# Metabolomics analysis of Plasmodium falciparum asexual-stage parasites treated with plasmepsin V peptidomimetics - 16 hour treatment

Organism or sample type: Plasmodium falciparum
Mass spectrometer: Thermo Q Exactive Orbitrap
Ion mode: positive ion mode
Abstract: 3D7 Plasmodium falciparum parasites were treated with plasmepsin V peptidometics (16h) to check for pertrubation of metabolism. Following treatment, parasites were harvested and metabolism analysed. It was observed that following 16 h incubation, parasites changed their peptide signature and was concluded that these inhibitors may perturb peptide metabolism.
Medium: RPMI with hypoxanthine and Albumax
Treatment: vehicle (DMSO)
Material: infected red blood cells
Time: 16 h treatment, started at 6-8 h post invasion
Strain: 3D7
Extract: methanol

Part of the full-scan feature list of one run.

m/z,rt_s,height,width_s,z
192.138,1665,1.9e6,30,-
230.247,1665,5.3e5,28,-
217.180,1665,4.7e5,20,-
223.096,1666,4.2e5,22,-
327.007,1668,8.4e5,27,-
393.311,1668,8.4e5,22,1
114.091,1668,7.3e5,31,-
462.348,1668,6.5e5,16,2
215.175,1668,4.0e5,6,-
272.233,1669,7.1e5,31,-
234.133,1670,2.8e6,34,1
229.181,1670,7.5e5,39,-
194.117,1670,5.0e5,31,-
340.176,1670,4.4e5,6,-
217.107,1672,4.7e6,35,-
231.185,1672,6.4e5,19,-
497.336,1672,5.7e5,21,-
193.142,1672,4.0e5,26,-
228.178,1673,7.8e6,41,-
209.164,1674,8.4e5,29,-
239.089,1674,6.5e5,16,-
453.449,1674,6.3e5,14,-
227.198,1674,4.6e5,9,-
227.175,1676,5.8e7,41,-
472.376,1676,1.8e6,34,-
453.409,1676,8.4e5,17,-
498.401,1676,8.3e5,35,-
218.110,1676,5.8e5,24,-
249.205,1677,6.3e5,29,-
249.157,1678,1.2e6,35,-
456.351,1679,9.7e5,35,-
477.331,1679,7.7e5,35,-
268.103,1679,6.7e5,22,-
352.753,1679,6.0e5,10,-
340.203,1679,5.5e5,34,-
703.498,1680,1.5e6,23,1
331.755,1680,7.7e5,10,-
362.240,1681,2.3e6,27,1
85.064,1681,4.6e5,36,-
404.232,1681,4.2e5,7,-
340.259,1682,1.8e8,37,2
453.343,1682,1.6e8,37,1
470.369,1682,3.6e7,34,1
701.492,1682,1.5e7,27,-
341.763,1682,3.0e6,37,-
342.265,1682,5.5e5,28,-
113.334,1682,5.0e5,36,-
724.568,1682,4.1e5,19,-
453.844,1683,3.5e6,35,-
453.429,1685,5.7e5,20,-
227.676,1686,8.3e5,37,-
351.250,1687,2.4e7,30,2
475.324,1687,1.8e7,33,1
696.536,1687,8.5e6,31,1
362.741,1687,9.4e5,26,-
362.788,1687,6.7e5,9,2
343.305,1687,6.2e5,26,-
679.509,1688,5.6e7,33,1
341.262,1688,1.7e7,36,-
702.494,1688,6.5e6,25,-
276.727,1688,2.3e6,43,2
340.224,1688,1.0e6,24,-
453.409,1688,9.7e5,13,-
464.836,1688,7.8e5,11,-
100.112,1688,5.4e5,28,-
340.337,1690,7.9e5,5,-
340.302,1690,1.1e6,34,-
462.351,1690,5.9e5,13,-
464.333,1691,1.2e6,27,-
340.192,1691,6.6e5,9,-
453.239,1691,5.2e5,8,-
698.543,1692,1.0e6,27,-
331.253,1693,1.5e6,40,-
566.426,1696,4.6e5,10,-
231.124,1705,5.5e5,18,1
215.129,1710,6.5e5,22,1
151.032,1775,1.9e6,23,1
